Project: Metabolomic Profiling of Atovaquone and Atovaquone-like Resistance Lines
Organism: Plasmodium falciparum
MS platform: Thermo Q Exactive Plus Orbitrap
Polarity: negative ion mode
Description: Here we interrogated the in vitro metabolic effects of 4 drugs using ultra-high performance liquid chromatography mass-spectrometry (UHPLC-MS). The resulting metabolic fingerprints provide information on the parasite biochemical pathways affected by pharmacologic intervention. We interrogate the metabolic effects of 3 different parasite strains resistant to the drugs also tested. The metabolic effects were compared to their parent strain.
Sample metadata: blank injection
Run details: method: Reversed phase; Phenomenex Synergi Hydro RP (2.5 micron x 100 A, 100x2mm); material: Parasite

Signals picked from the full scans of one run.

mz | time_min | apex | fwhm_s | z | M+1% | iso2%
87.045 | 0.27 | 4.1e6 | 13 | - | - | -
201.025 | 0.79 | 5.2e6 | 6 | 1 | 6 | 14
202.026 | 0.79 | 5.7e5 | 6 | 1 | 19 | 9
359.015 | 0.79 | 4.8e5 | 4 | 1 | 10 | 14
343.037 | 0.80 | 6.5e5 | 4 | 1 | 19 | 30
283.028 | 0.83 | 1.4e6 | 6 | 1 | 4 | 14
365.032 | 0.84 | 6.3e5 | 5 | 1 | 10 | 13
447.035 | 0.84 | 4.2e5 | 5 | 1 | 17 | 14
381.009 | 0.85 | 4.6e5 | 9 | 1 | 11 | 4
223.020 | 0.87 | 3.7e6 | 8 | 1 | 7 | 1
305.023 | 0.87 | 2.2e6 | 7 | 1 | 8 | 2
387.026 | 0.87 | 9.8e5 | 6 | 1 | 11 | 3
156.991 | 0.90 | 1.6e6 | 7 | 1 | 5 | 8
320.997 | 0.90 | 5.9e5 | 6 | 1 | 9 | 7
141.017 | 0.91 | 2.7e7 | 10 | 1 | 5 | 1
169.048 | 0.91 | 4.9e5 | 11 | 1 | 7 | -
250.166 | 0.97 | 1.6e6 | 7 | 1 | 12 | 1
324.203 | 1.08 | 8.6e5 | 9 | 1 | 15 | 1
96.970 | 1.17 | 4.8e5 | 19 | - | - | -
158.939 | 1.19 | 1.1e6 | 19 | - | - | -
155.002 | 1.19 | 7.3e5 | 19 | 1 | 3 | -
181.046 | 1.25 | 8.4e5 | 2 | 1 | 9 | -
286.114 | 1.25 | 4.6e5 | 5 | 1 | 13 | -
217.048 | 1.26 | 4.5e6 | 13 | 1 | 6 | 34
285.119 | 1.26 | 8.2e5 | 12 | 1 | 15 | 7
371.136 | 1.27 | 1.7e6 | 9 | 1 | 17 | 3
370.140 | 1.27 | 5.0e5 | 6 | - | - | -
181.072 | 1.28 | 4.9e8 | 8 | 1 | 7 | 1
241.093 | 1.28 | 4.5e7 | 8 | 1 | 9 | 2
363.151 | 1.28 | 2.4e7 | 7 | 1 | 14 | 2
227.077 | 1.28 | 2.6e6 | 12 | - | - | -
279.048 | 1.28 | 1.8e6 | 11 | 1 | 7 | -
416.062 | 1.28 | 1.6e6 | 10 | 1 | 12 | 3
257.088 | 1.28 | 7.4e5 | 12 | 1 | 8 | -
271.103 | 1.28 | 6.8e5 | 12 | 1 | 10 | -
269.124 | 1.28 | 6.6e5 | 9 | 1 | 12 | -
263.075 | 1.28 | 6.0e5 | 13 | - | - | -
423.172 | 1.28 | 5.4e5 | 6 | 1 | 14 | -
181.047 | 1.34 | 9.8e5 | 3 | 1 | 8 | -
181.097 | 1.34 | 8.6e5 | 5 | - | - | -
